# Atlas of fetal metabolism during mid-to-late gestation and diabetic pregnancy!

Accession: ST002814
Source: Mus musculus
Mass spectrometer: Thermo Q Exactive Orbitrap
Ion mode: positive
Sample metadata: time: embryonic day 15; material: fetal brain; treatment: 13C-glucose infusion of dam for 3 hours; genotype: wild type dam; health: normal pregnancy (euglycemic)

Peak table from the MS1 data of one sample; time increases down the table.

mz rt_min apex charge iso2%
118.091 14.75 5.0e3 - -
262.123 14.75 4.5e3 - -
434.891 14.81 2.1e4 - -
212.117 14.81 1.0e4 - -
439.847 14.81 5.6e3 - -
242.906 14.81 4.6e3 - -
170.128 14.81 4.4e3 - -
432.886 14.87 9.4e3 - -
274.273 14.87 4.5e3 - -
354.284 14.87 4.5e3 - -
91.054 14.87 4.2e3 - -
178.903 14.87 3.9e3 - -
277.094 14.93 9.0e3 - -
710.220 14.99 5.0e3 - -
118.052 15.05 8.6e3 - -
214.180 15.05 4.9e3 - -
290.905 15.05 4.6e3 - -
213.123 15.05 4.2e3 - -
212.012 15.10 6.5e4 1 -
190.144 15.10 5.7e3 - -
212.074 15.16 1.4e4 - -
226.179 15.16 4.8e3 - -
155.990 15.16 4.2e3 - -
169.047 15.22 5.6e3 - -
268.103 15.22 4.9e3 - -
143.070 15.22 4.6e3 - -
332.053 15.22 4.1e3 - -
209.069 15.28 3.8e4 - -
118.121 15.28 6.3e3 - -
103.087 15.28 4.5e3 - -
212.177 15.34 5.7e4 1 -
212.137 15.34 1.5e4 - -
118.120 15.34 8.7e3 - -
347.980 15.34 7.3e3 - -
179.010 15.34 4.2e3 - -
157.080 15.34 4.0e3 - -
284.294 15.34 3.9e3 - -
218.110 15.34 3.8e3 - -
304.936 15.34 3.6e3 - -
427.931 15.40 5.3e3 - -
164.008 15.40 4.4e3 - -
91.054 15.40 3.9e3 - -
335.944 15.40 3.8e3 - -
128.082 15.46 3.7e3 - -
340.028 15.51 4.4e3 - -
377.925 15.51 4.1e3 - -
135.080 15.51 4.0e3 - -
212.014 15.57 5.4e4 - -
290.034 15.57 9.6e3 - -
212.119 15.57 7.9e3 - -
419.914 15.57 5.2e3 - -
82.014 15.57 4.2e3 - -
212.059 15.63 4.5e4 - -
437.924 15.63 8.7e3 - -
300.194 15.63 4.7e3 - -
104.067 15.63 3.6e3 - -
182.117 15.63 3.5e3 - -
403.937 15.69 7.6e3 - -
335.157 15.69 5.4e3 - -
197.153 15.69 3.5e3 - -
212.124 15.75 1.8e4 - -
212.069 15.75 1.1e4 - -
100.040 15.75 4.3e3 - -
216.159 15.75 4.2e3 - -
230.174 15.75 4.1e3 - -
172.169 15.75 4.0e3 - -
104.099 15.81 6.7e3 - -
104.082 15.81 5.1e3 - -
104.059 15.81 5.0e3 - -
541.042 15.81 5.0e3 - -
251.054 15.81 4.9e3 - -
245.149 15.81 3.6e3 - -
170.093 15.81 3.5e3 - -
280.983 15.86 9.8e3 - -
334.960 15.86 5.0e3 - -
379.899 15.86 4.9e3 - -
215.157 15.86 4.3e3 - -
306.928 15.86 3.4e3 - -
375.936 15.92 2.6e4 - -
256.983 15.92 1.0e4 - -
453.901 15.92 8.2e3 - -
118.073 15.92 6.3e3 - -
335.944 15.92 4.4e3 - -
304.936 15.92 4.2e3 - -
212.127 15.98 5.3e4 - -
212.063 15.98 4.3e4 - -
141.051 15.98 3.6e4 1 -
257.152 15.98 2.1e4 - -
223.979 15.98 5.4e3 - -
199.014 15.98 4.7e3 - -
143.070 15.98 4.3e3 - -
279.093 15.98 3.9e3 - -
212.174 16.04 4.5e4 - -
269.004 16.04 1.3e4 - -
221.017 16.04 1.2e4 - -
212.074 16.04 1.2e4 - -
212.119 16.04 1.0e4 - -
215.163 16.04 6.7e3 - -
352.936 16.04 6.1e3 - -
220.177 16.04 5.6e3 - -
153.127 16.04 5.5e3 - -
103.087 16.04 4.9e3 - -
187.107 16.04 4.7e3 - -
216.123 16.04 4.7e3 - -
178.903 16.04 4.4e3 - -
166.050 16.04 4.2e3 - -
100.025 16.04 4.0e3 - -
257.967 16.09 8.7e3 - -
199.980 16.09 6.8e3 - -
331.943 16.09 5.9e3 - -
325.960 16.09 5.7e3 - -
313.933 16.09 4.2e3 - -
239.964 16.21 6.9e3 - -
144.138 16.21 4.9e3 - -
154.086 16.21 4.7e3 - -
203.993 16.21 4.4e3 - -
233.967 16.27 1.6e4 - -
294.024 16.27 9.0e3 - -
198.016 16.27 5.6e3 - -
155.990 16.27 5.5e3 - -
176.961 16.27 4.2e3 - -
121.973 16.27 3.6e3 - -
212.130 16.32 4.3e4 - -
298.959 16.32 5.6e3 - -
355.944 16.32 5.3e3 - -
156.990 16.38 6.7e3 - -
104.060 16.38 4.4e3 - -
212.010 16.44 3.7e4 - -
197.009 16.44 8.1e3 - -
196.117 16.44 5.9e3 - -
194.098 16.44 5.9e3 - -
434.867 16.44 5.1e3 - -
118.091 16.44 4.6e3 - -
215.016 16.44 4.1e3 - -
178.986 16.44 3.9e3 - -
197.017 16.50 7.5e4 - -
198.001 16.50 3.6e4 - -
274.993 16.50 3.2e4 - -
257.152 16.50 3.1e4 - -
378.899 16.50 2.3e4 - -
352.970 16.50 8.4e3 - -
247.982 16.50 7.5e3 - -
180.002 16.50 6.8e3 - -
335.157 16.50 5.4e3 - -
348.977 16.50 4.5e3 - -
174.013 16.50 4.0e3 - -
174.001 16.55 2.0e4 - -
370.981 16.55 1.9e4 - -
277.957 16.55 1.3e4 - -
212.050 16.55 1.0e4 - -
311.944 16.55 1.0e4 - -
142.122 16.55 5.9e3 - -
245.019 16.55 4.2e3 - -
250.994 16.61 3.3e4 - -
134.045 16.61 6.0e3 - -
112.076 16.61 4.1e3 - -
161.050 16.61 4.1e3 - -
153.050 16.61 4.0e3 - -
373.944 16.67 1.6e4 - -
175.107 16.67 4.0e3 - -
351.936 16.73 4.2e4 - -
251.977 16.73 2.5e4 - -
156.002 16.73 6.6e3 - -
171.993 16.73 5.7e3 - -
289.933 16.73 4.7e3 - -
367.910 16.73 4.5e3 - -
156.138 16.73 3.9e3 - -
346.981 16.79 3.8e4 - -
297.959 16.79 3.5e4 - -
173.017 16.79 1.9e4 - -
452.880 16.79 1.5e4 - -
300.922 16.79 1.2e4 - -
216.048 16.79 1.1e4 - -
275.977 16.79 8.3e3 - -
450.009 16.79 5.4e3 - -
260.997 16.79 5.0e3 - -
390.876 16.79 5.0e3 - -
214.180 16.79 4.7e3 - -
335.944 16.79 3.8e3 - -
150.026 16.79 3.4e3 - -
274.943 16.85 1.6e4 - -
240.047 16.85 9.5e3 - -
545.997 16.85 7.9e3 - -
268.190 16.90 4.6e3 - -
415.914 16.90 4.2e3 - -
212.011 16.96 4.0e4 - -
112.051 16.96 4.8e3 - -
143.039 17.02 1.7e5 - -
212.175 17.02 5.2e4 - -
284.196 17.02 1.5e4 - -
104.082 17.02 4.5e3 - -
160.108 17.02 4.2e3 - -
188.957 17.02 4.1e3 - -
340.028 17.02 3.7e3 - -
273.959 17.07 5.4e4 - -
212.060 17.07 5.4e4 - -
212.015 17.07 5.0e4 - -
538.838 17.07 7.3e3 - -
437.898 17.07 6.7e3 - -
316.990 17.07 4.8e3 - -
